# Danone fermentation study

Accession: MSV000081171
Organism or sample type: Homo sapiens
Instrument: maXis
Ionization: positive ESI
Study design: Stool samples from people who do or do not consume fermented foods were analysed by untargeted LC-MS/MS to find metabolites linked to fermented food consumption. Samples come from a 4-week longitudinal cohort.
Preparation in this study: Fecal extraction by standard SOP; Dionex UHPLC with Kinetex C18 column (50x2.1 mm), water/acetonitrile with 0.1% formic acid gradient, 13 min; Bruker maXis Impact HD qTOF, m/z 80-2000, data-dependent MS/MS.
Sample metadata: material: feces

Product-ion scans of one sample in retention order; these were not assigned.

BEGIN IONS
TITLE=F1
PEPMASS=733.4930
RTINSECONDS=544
99.0822 5
158.9615 23
226.9503 24
320.8687 6
430.9185 16
681.4581 7
730.5414 8
731.0133 16
731.5172 18
733.4868 100
END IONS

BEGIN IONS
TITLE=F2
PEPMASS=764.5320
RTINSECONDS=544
101.0704 58
115.0784 22
158.9641 22
216.9280 30
226.9509 100
294.9387 26
430.9182 49
733.4850 35
762.1967 25
762.5238 38
END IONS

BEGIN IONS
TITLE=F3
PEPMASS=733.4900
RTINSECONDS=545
157.1208 9
226.9505 16
362.9251 4
430.9207 9
689.4481 5
710.4802 6
710.9894 5
731.0104 6
731.5108 9
733.4900 100
END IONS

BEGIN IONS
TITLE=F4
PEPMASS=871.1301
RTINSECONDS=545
90.9777 23
158.9653 39
175.1328 40
184.8874 39
226.9507 100
533.2554 42
563.3733 25
593.2754 49
594.2538 32
871.1199 91
END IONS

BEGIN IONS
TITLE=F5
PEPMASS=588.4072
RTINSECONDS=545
81.0302 100
117.0941 89
158.9626 95
184.8890 59
186.1248 65
216.9265 43
226.9499 47
352.8017 51
456.8303 47
583.4658 45
END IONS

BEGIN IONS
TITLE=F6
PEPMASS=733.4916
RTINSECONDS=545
158.9629 3
226.9531 10
362.9236 6
430.9179 9
498.9071 3
566.8876 3
710.4857 4
731.0158 8
731.5143 10
733.4944 100
END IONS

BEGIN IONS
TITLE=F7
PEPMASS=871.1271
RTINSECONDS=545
158.9661 29
226.9532 100
290.9668 20
337.1017 21
430.9058 26
467.3174 21
593.2850 37
679.4650 29
868.6466 35
871.1297 85
END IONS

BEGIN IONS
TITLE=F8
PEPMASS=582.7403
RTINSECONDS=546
82.9378 21
99.0794 23
164.9200 100
175.1441 33
175.9531 21
184.8893 47
210.9379 22
226.9488 31
252.8773 25
313.1948 25
END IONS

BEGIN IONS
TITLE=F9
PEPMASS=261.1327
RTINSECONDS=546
90.9749 2
195.1014 3
198.1235 3
206.1174 4
217.1137 2
261.1316 100
END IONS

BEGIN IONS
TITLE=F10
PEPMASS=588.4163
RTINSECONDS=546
158.9677 70
181.9592 37
184.8926 71
186.1237 67
226.9566 100
388.8505 61
396.3916 37
409.2679 41
564.3893 35
578.9829 49
END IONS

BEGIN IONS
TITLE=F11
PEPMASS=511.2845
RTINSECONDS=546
142.9385 100
216.9242 5
226.9513 7
240.8595 6
255.2395 5
476.2984 5
509.2607 11
509.3250 6
509.5879 8
511.2849 15
END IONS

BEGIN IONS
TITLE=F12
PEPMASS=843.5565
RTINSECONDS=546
87.0443 10
226.9539 13
814.5322 7
820.5458 11
821.0571 7
821.5562 10
840.9097 21
841.5714 46
841.9160 24
843.5604 100
END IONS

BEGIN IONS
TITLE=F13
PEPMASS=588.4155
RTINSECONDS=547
90.9791 79
142.9402 53
226.9484 100
244.2667 53
274.1677 65
346.7943 56
352.7949 94
389.2529 82
465.2310 56
569.7191 63
END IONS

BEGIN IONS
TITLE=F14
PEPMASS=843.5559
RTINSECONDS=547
87.0447 5
820.5605 6
821.0507 5
822.5883 3
840.9178 6
841.0784 8
841.2377 8
841.5811 27
841.9205 23
843.5588 100
END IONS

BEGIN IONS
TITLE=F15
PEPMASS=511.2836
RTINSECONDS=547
142.9382 100
144.9374 6
184.8893 8
216.9232 4
310.8448 4
441.2369 4
508.5757 4
509.3274 5
509.5929 7
511.2794 11
END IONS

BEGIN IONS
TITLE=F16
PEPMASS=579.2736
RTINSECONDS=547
142.9383 18
157.1010 5
164.9216 100
166.9137 8
186.1267 5
196.1688 6
210.9231 7
576.4005 9
577.3972 6
579.2761 9
END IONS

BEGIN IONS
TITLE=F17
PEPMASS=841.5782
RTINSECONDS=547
87.0436 20
226.9517 50
757.0152 16
792.0478 17
820.5685 50
821.0621 73
821.5565 18
839.5849 17
839.9407 20
841.5826 100
END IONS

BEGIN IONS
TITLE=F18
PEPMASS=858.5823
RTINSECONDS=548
117.0921 11
184.8911 8
226.9493 21
447.2976 8
589.5497 9
835.5804 11
836.1058 8
855.6580 14
856.6641 17
858.5829 100
END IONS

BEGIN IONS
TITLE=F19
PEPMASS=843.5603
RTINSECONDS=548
87.0434 4
820.5570 9
821.0551 5
840.5783 2
840.9196 6
841.0826 9
841.2304 6
841.5831 22
841.9122 10
843.5583 100
END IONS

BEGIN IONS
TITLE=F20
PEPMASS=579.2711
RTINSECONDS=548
81.0304 5
142.9349 23
157.1213 5
164.9203 100
184.8916 5
210.9253 18
576.4030 7
577.3619 7
577.4046 6
579.2719 6
END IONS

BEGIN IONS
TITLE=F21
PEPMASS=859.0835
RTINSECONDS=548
226.9530 28
243.9429 9
252.8755 10
273.1916 16
274.1908 9
292.1885 10
456.7923 10
556.8653 10
857.5760 72
859.0820 100
END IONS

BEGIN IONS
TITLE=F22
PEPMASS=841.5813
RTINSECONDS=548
87.0438 59
158.9657 17
226.9516 25
791.5372 18
792.0337 17
820.5538 63
821.0646 70
821.5604 40
839.5760 15
841.5861 100
END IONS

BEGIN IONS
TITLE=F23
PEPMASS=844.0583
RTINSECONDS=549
87.0438 4
820.5521 9
821.0551 5
841.0793 13
841.2398 3
841.5809 23
841.9142 11
842.0794 4
842.2498 6
844.0603 100
END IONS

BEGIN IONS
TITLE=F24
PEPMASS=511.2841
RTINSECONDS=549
80.9460 4
142.9383 100
144.9395 8
184.8893 5
307.9081 3
506.5442 3
509.5970 4
511.2855 19
END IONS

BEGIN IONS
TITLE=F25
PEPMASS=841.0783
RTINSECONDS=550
87.0435 18
226.9504 19
791.5345 33
792.0272 25
792.5402 13
797.5494 16
820.5547 100
821.0565 59
821.5579 43
841.0767 87
END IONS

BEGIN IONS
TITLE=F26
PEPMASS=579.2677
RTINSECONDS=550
87.0473 3
142.9381 16
164.9192 100
166.9232 4
184.8910 10
210.9225 15
390.9655 4
511.2804 5
576.4178 4
577.3899 8
END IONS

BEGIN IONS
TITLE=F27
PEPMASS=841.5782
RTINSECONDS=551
87.0453 42
158.9655 9
164.9204 14
226.9525 12
791.5278 11
820.5509 51
821.0619 68
821.5580 36
822.5680 10
841.5828 100
END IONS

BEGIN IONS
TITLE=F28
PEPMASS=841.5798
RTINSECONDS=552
87.0418 14
164.9207 17
203.1275 10
226.9542 25
820.5564 54
821.0444 35
821.5483 30
822.0478 16
839.5661 8
841.5803 100
END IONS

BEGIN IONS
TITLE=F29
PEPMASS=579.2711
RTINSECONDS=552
90.9787 7
132.9981 4
142.9384 27
164.9199 100
165.9311 4
184.8831 7
210.9212 9
252.8724 4
342.8323 4
577.4133 5
END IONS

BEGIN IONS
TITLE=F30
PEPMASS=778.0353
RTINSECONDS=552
164.9203 6
226.9534 9
243.9401 4
302.2182 6
378.8206 4
766.0314 6
775.0520 5
776.4568 5
776.5281 8
778.0381 100
END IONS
